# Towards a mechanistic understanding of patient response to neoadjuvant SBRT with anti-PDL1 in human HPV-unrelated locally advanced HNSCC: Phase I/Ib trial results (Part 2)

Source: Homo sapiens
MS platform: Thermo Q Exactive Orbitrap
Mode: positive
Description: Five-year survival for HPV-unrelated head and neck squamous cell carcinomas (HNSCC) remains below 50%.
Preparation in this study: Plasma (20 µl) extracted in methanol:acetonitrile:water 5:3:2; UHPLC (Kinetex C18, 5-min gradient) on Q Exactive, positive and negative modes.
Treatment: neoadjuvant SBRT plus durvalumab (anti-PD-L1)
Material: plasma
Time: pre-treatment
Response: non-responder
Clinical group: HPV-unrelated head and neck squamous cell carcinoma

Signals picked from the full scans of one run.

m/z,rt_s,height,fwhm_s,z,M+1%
205.028,53,8.7e4,2,-,-
175.024,53,6.9e4,4,-,-
174.034,53,5.0e4,4,-,-
216.018,53,4.9e4,5,-,-
162.076,53,4.3e4,4,-,-
538.035,53,4.2e4,4,-,-
187.985,53,4.0e4,3,-,-
126.055,53,3.3e4,7,-,-
156.023,53,3.2e4,2,-,-
147.044,53,2.3e5,3,-,-
119.049,53,1.5e5,3,-,-
113.060,53,5.4e4,58,-,-
121.065,53,3.4e4,4,-,-
135.102,53,3.1e4,4,-,-
139.112,53,2.4e4,2,-,-
147.029,53,4.8e4,4,-,-
132.048,54,6.4e4,13,-,-
255.232,54,5.1e4,55,-,-
127.075,54,4.6e4,4,-,-
124.039,54,4.0e4,6,-,-
155.081,54,3.4e4,2,-,-
111.055,54,3.3e4,3,-,-
250.147,54,3.2e4,11,-,-
113.071,54,1.5e5,59,-,-
101.060,54,7.9e4,55,-,-
73.065,54,4.6e4,17,-,-
172.004,54,4.5e4,10,-,-
952.171,54,2.5e4,2,-,-
69.070,54,7.4e4,10,-,-
129.055,54,3.2e4,14,-,-
146.063,54,3.1e4,4,-,-
238.953,54,2.9e4,4,-,-
113.107,54,2.5e4,2,-,-
145.133,55,9.8e4,23,-,-
676.074,55,3.0e4,2,-,-
87.055,55,6.7e4,49,-,-
127.075,55,3.6e4,1,-,-
185.988,55,3.2e4,3,-,-
112.519,56,3.8e4,4,-,-
363.036,57,1.1e5,24,-,-
123.080,57,3.2e4,4,-,-
139.112,57,2.8e4,15,-,-
142.984,57,2.6e4,3,-,-
78.999,57,2.4e4,5,-,-
130.123,57,4.5e4,8,-,-
386.990,57,3.2e4,6,-,-
137.060,57,3.1e4,3,-,-
174.012,57,2.9e4,4,-,-
158.992,57,2.5e4,3,-,-
153.033,57,2.4e4,4,-,-
161.128,57,2.3e4,2,-,-
214.003,57,6.0e4,15,-,-
252.943,57,2.7e4,9,-,-
142.984,57,2.6e4,9,-,-
98.060,58,5.9e4,41,-,-
109.101,58,3.4e4,54,-,-
83.085,58,3.4e4,22,-,-
175.511,58,1.2e5,16,-,-
134.106,58,9.1e4,9,-,-
162.149,58,8.6e4,20,-,-
133.099,58,6.1e4,6,-,-
100.087,58,5.5e4,15,-,-
134.109,58,3.5e4,10,-,-
155.070,58,3.0e4,7,-,-
208.039,58,2.8e4,4,-,-
252.174,58,2.7e4,2,-,-
172.977,59,2.0e5,19,-,-
370.023,59,1.6e5,35,-,-
477.103,59,1.4e5,9,1,22
151.112,59,4.8e4,32,-,-
513.080,59,2.8e4,7,-,-
171.138,59,2.5e4,6,-,-
88.039,59,1.2e5,1,-,-
112.519,59,6.7e4,3,-,-
94.065,59,3.0e4,3,-,-
241.216,59,2.7e4,3,-,-
155.994,59,2.4e4,5,-,-
238.952,59,2.2e4,2,-,-
234.170,59,2.1e4,3,-,-
137.096,59,2.0e4,3,-,-
348.014,59,7.6e4,24,-,-
79.018,59,6.2e4,43,-,-
173.128,59,3.5e4,12,-,-
211.131,59,2.6e4,4,-,-
87.044,60,4.7e4,54,-,-
102.535,60,3.1e4,18,-,-
708.037,60,2.8e4,7,-,-
111.044,60,2.3e4,2,-,-
646.102,60,2.3e4,2,-,-
174.012,60,3.6e4,2,-,-
97.065,60,3.2e4,6,-,-
70.013,60,2.8e4,3,-,-
103.095,61,9.3e4,23,-,-
100.039,61,6.4e4,39,-,-
85.065,61,5.5e4,29,-,-
92.071,61,5.1e4,27,-,-
101.096,61,4.0e4,21,-,-
124.039,61,3.6e4,49,-,-
157.097,61,3.6e4,19,-,-
85.028,61,3.4e4,27,-,-
291.950,61,3.1e4,5,-,-
146.117,61,2.8e4,4,-,-
127.039,61,2.7e4,14,-,-
87.093,61,2.4e4,4,-,-
331.915,61,2.3e4,4,-,-
127.075,61,4.1e4,6,-,-
88.023,61,2.9e4,13,-,-
183.988,61,1.9e4,3,-,-
344.013,61,2.7e5,29,-,-
88.039,61,1.4e5,27,-,-
336.018,61,6.0e4,37,-,-
502.114,61,4.9e4,9,-,-
333.051,61,2.8e4,2,-,-
94.065,61,2.5e4,2,-,-
126.128,61,2.2e4,4,-,-
131.534,62,1.9e5,2,-,-
194.117,62,7.6e4,8,-,-
237.954,62,6.1e4,27,-,-
118.967,62,4.4e4,53,-,-
196.024,62,3.8e4,11,-,-
157.086,62,3.6e4,52,-,-
716.022,62,3.5e4,11,-,-
234.027,62,3.2e4,8,-,-
181.122,62,3.0e4,3,-,-
235.025,62,2.6e4,2,-,-
129.018,62,2.5e4,4,-,-
165.091,62,2.3e4,4,-,-
122.547,62,1.1e5,3,-,-
127.123,62,5.9e4,22,-,-
126.091,62,2.6e4,2,-,-
116.082,62,2.3e4,6,-,-
368.995,63,3.5e4,13,-,-
252.943,63,3.1e4,2,-,-
244.997,63,3.1e4,3,-,-
238.952,63,2.7e4,3,-,-
219.976,63,2.6e4,3,-,-
224.011,63,2.5e4,3,-,-
75.063,63,2.1e4,3,-,-
125.060,63,2.1e4,3,-,-
142.967,63,3.6e4,41,-,-
176.010,63,2.8e4,4,-,-
97.040,63,2.4e4,11,-,-
155.070,63,2.1e4,3,-,-
137.096,63,2.1e4,3,-,-
161.128,64,3.0e4,11,-,-
154.050,64,7.2e4,6,-,-
196.045,64,3.0e4,8,-,-
94.546,64,2.9e4,7,-,-
153.066,64,3.3e5,11,1,8
203.139,64,3.6e4,6,-,-
310.022,64,3.1e4,10,-,-
162.058,65,6.1e4,10,-,-
181.026,66,1.1e5,7,-,-
379.043,66,3.1e4,6,-,-
198.052,66,3.0e4,4,-,-
291.951,66,2.3e4,3,-,-
224.128,66,1.7e5,7,-,-
125.038,66,2.4e4,2,-,-
185.153,66,2.1e4,2,-,-
83.536,66,2.1e4,2,-,-
226.083,66,7.0e4,7,-,-
189.123,66,3.7e4,7,-,-
149.988,66,3.1e4,19,-,-
115.954,66,2.1e4,4,-,-
209.153,66,1.8e4,2,-,-
105.091,66,1.8e4,2,-,-
262.164,67,3.4e4,4,-,-
250.147,67,2.7e4,2,-,-
238.952,67,2.6e4,4,-,-
325.220,67,2.3e4,3,-,-
141.102,67,6.8e4,8,-,-
339.011,67,4.2e4,36,-,-
157.994,67,3.5e4,15,-,-
127.972,67,3.4e4,42,-,-
157.122,67,2.2e4,2,-,-
378.040,68,1.8e5,35,-,-
371.000,68,4.0e4,5,-,-
99.014,68,3.5e4,7,-,-
119.957,68,2.5e4,4,-,-
156.077,68,2.2e4,5,-,-
201.008,68,1.1e5,18,-,-
199.029,68,9.1e4,37,-,-
326.936,68,2.2e4,5,-,-
353.010,68,2.1e4,4,-,-
158.972,68,2.0e4,2,-,-
242.034,68,5.2e4,14,-,-
139.087,68,3.2e4,22,-,-
174.012,69,3.1e4,15,-,-
75.063,69,2.4e4,3,-,-
83.536,69,2.3e4,2,-,-
384.993,69,2.0e4,5,-,-
123.117,69,1.8e4,2,-,-
155.993,69,3.6e4,6,-,-
83.038,69,2.5e4,7,-,-
112.076,69,2.5e4,16,-,-
137.096,69,2.1e4,8,-,-
179.093,70,4.0e4,13,-,-
91.050,70,1.9e4,5,-,-
151.035,71,2.2e5,61,-,-
369.024,71,1.8e5,36,-,-
393.001,71,1.1e5,17,-,-
144.138,71,8.8e4,22,-,-
388.046,71,8.8e4,20,-,-
83.068,71,7.1e4,25,-,-
178.949,71,6.4e4,8,-,-
100.967,71,6.2e4,50,-,-
128.118,71,4.8e4,34,-,-
134.928,71,4.2e4,42,-,-
379.043,71,3.4e4,23,-,-
228.232,71,3.2e4,39,-,-
176.128,71,3.0e4,21,-,-
489.959,71,2.9e4,7,-,-
169.997,71,2.8e4,17,-,-
303.921,71,2.8e4,33,-,-
126.091,71,2.6e4,8,-,-
81.045,71,2.6e4,4,-,-
167.056,71,2.5e4,6,-,-
115.095,71,2.3e4,3,-,-
235.169,71,2.3e4,21,-,-
159.084,71,2.2e4,8,-,-
180.159,71,8.6e4,60,-,-
397.071,71,8.5e4,18,-,-
142.123,71,5.4e4,27,-,-
150.027,71,5.1e4,60,-,-
133.930,71,4.7e4,50,-,-
352.046,71,4.5e4,8,-,-
155.993,71,3.8e4,3,-,-
125.529,71,3.0e4,18,-,-
199.169,71,3.0e4,37,-,-
196.045,71,2.6e4,15,-,-
352.017,71,2.5e4,4,-,-
199.999,71,2.3e4,5,-,-
232.154,71,2.1e4,5,-,-
159.006,71,1.9e4,9,-,-
335.018,71,6.4e4,39,-,-
325.220,71,3.0e4,2,-,-
130.123,71,2.6e4,8,-,-
328.102,71,2.3e4,5,-,-
110.522,72,5.1e4,8,-,-
91.054,72,2.3e4,9,-,-
105.091,72,2.0e4,2,-,-
288.004,72,2.0e4,4,-,-
125.107,72,1.8e5,23,-,-
127.075,72,3.8e4,4,-,-
110.009,72,2.7e4,34,-,-
224.076,72,7.6e4,11,-,-
237.945,72,2.7e4,20,-,-
211.131,72,2.5e4,13,-,-
83.037,73,2.1e4,3,-,-
110.522,74,5.5e4,7,-,-
94.545,74,3.1e4,16,-,-
310.021,74,1.8e4,3,-,-
252.071,75,6.9e4,11,-,-
197.992,75,2.6e4,2,-,-
129.054,75,2.5e4,28,-,-
232.154,75,2.0e4,2,-,-
125.038,75,1.7e4,4,-,-
86.084,75,2.9e4,20,-,-
250.147,75,2.4e4,6,-,-
112.520,76,6.6e4,17,-,-
101.509,76,5.3e4,48,-,-
213.185,77,1.8e4,4,-,-
99.014,77,4.8e4,9,-,-
106.050,77,2.2e4,4,-,-
241.216,77,1.9e4,11,-,-
201.976,77,1.9e4,4,-,-
103.086,77,6.3e4,37,-,-
151.941,77,5.5e4,38,-,-
75.055,78,2.5e5,24,-,-
126.103,78,9.9e4,14,-,-
176.013,78,8.8e4,40,-,-
111.092,78,5.1e4,15,-,-
102.066,78,4.0e4,12,-,-
353.045,78,4.0e4,25,-,-
111.055,78,3.7e4,48,-,-
153.033,78,3.4e4,37,-,-
142.987,78,3.2e4,27,-,-
126.055,78,2.9e4,40,-,-
356.037,78,2.5e4,7,-,-
436.341,78,2.5e4,3,-,-
111.044,78,2.3e4,6,-,-
85.040,78,2.1e4,4,-,-
83.536,78,2.0e4,2,-,-
70.013,78,2.0e4,5,-,-
172.018,78,2.0e4,6,-,-
252.943,78,1.9e4,6,-,-
173.117,78,1.9e4,3,-,-
224.039,78,1.9e4,4,-,-
134.972,78,1.6e5,46,-,-
373.160,78,1.4e5,5,-,-
355.024,78,1.4e5,37,-,-
102.013,78,9.1e4,45,-,-
99.055,78,6.7e4,47,-,-
70.029,78,5.5e4,14,-,-
116.082,78,3.3e4,17,-,-
91.050,78,3.2e4,12,-,-
193.034,78,3.1e4,24,-,-
278.196,78,2.4e4,12,-,-
234.956,78,2.4e4,20,-,-
305.018,78,2.3e4,4,-,-
135.080,78,2.2e4,5,-,-
234.170,78,2.2e4,10,-,-
139.098,78,2.1e4,3,-,-
119.957,78,2.1e4,6,-,-
301.141,78,1.9e4,6,-,-
137.079,78,1.9e4,4,-,-
118.978,78,1.7e4,3,-,-
108.517,79,1.6e5,42,-,-
135.970,79,2.7e4,39,-,-
99.014,79,4.9e4,3,-,-
98.071,79,9.1e4,42,-,-
119.081,79,8.0e4,14,-,-
117.066,79,4.9e4,24,-,-
113.107,79,3.1e4,28,-,-
110.060,79,1.9e4,4,-,-
137.060,79,1.8e4,2,-,-
200.012,79,1.7e4,3,-,-
148.018,80,1.3e5,37,-,-
103.050,80,1.2e5,66,-,-
116.972,80,9.6e4,53,-,-
345.129,80,8.0e4,9,-,-
328.102,80,2.8e4,6,-,-
96.515,80,2.0e4,3,-,-
88.023,80,3.7e4,25,-,-
171.138,80,2.1e4,17,-,-
109.515,81,6.6e4,28,-,-
91.027,81,2.0e4,4,-,-
145.980,81,1.7e4,2,-,-
88.503,82,4.0e4,30,-,-
291.950,82,3.0e4,29,-,-
185.153,82,2.0e4,3,-,-
99.013,82,5.2e4,3,-,-
159.084,82,1.9e4,5,-,-
247.128,83,4.3e4,9,-,-
136.062,83,3.6e4,30,-,-
252.174,83,2.2e4,17,-,-
390.988,83,2.1e4,3,-,-
391.986,83,1.7e4,7,-,-
131.534,83,2.8e5,3,-,-
120.024,83,1.8e5,45,-,-
122.547,83,1.1e5,6,-,-
153.998,83,9.1e4,13,-,-
174.953,83,8.8e4,19,-,-
110.522,83,7.3e4,6,-,-
194.975,83,6.3e4,15,-,-
128.019,83,4.3e4,51,-,-
145.035,83,4.3e4,52,-,-
170.961,83,2.5e4,17,-,-
167.963,83,2.4e4,12,-,-
137.096,83,2.2e4,15,-,-
126.972,83,2.8e5,51,-,-
159.969,83,1.5e5,30,-,-
131.974,83,1.5e5,30,-,-
143.959,83,1.0e5,54,-,-
149.953,83,7.5e4,14,-,-
357.008,83,4.3e4,14,-,-
182.948,83,3.7e4,15,-,-
181.993,83,3.6e4,11,-,-
153.948,83,3.2e4,11,-,-
142.097,83,2.6e4,12,-,-
359.007,83,2.4e4,11,-,-
125.060,83,2.4e4,10,-,-
77.999,83,2.3e4,11,-,-
111.080,83,1.8e4,6,-,-
137.133,83,1.6e4,3,-,-
99.014,84,4.6e4,3,-,-
111.044,84,2.5e4,8,-,-
114.965,84,1.8e4,3,-,-
192.976,84,9.0e4,15,-,-
325.220,84,3.5e4,16,-,-
334.912,84,2.0e4,8,-,-
281.922,84,1.7e4,4,-,-
91.054,85,2.3e4,10,-,-
162.998,85,1.7e5,17,-,-
130.966,85,1.1e5,32,-,-
250.147,85,2.5e4,4,-,-
145.980,85,2.0e4,3,-,-
123.117,85,1.9e4,13,-,-
167.977,85,7.4e4,18,-,-
156.966,85,3.7e4,37,-,-
78.999,85,2.4e4,14,-,-
119.957,85,2.0e4,8,-,-
144.957,86,3.1e5,52,-,-
200.972,86,2.8e5,54,1,8
130.008,86,2.6e5,43,-,-
162.967,86,2.3e5,46,-,-
190.993,86,1.5e5,16,-,-
171.034,86,1.2e5,31,-,-
146.063,86,1.0e5,10,-,-
176.972,86,8.2e4,28,-,-
117.970,86,7.3e4,43,-,-
148.977,86,7.3e4,29,-,-
141.979,86,6.8e4,16,-,-
140.982,86,6.5e4,17,-,-
112.520,86,6.1e4,13,-,-
152.939,86,5.8e4,30,-,-
163.965,86,3.7e4,39,-,-
193.965,86,3.6e4,35,-,-
116.966,86,3.0e4,20,-,-
193.989,86,2.9e4,17,-,-
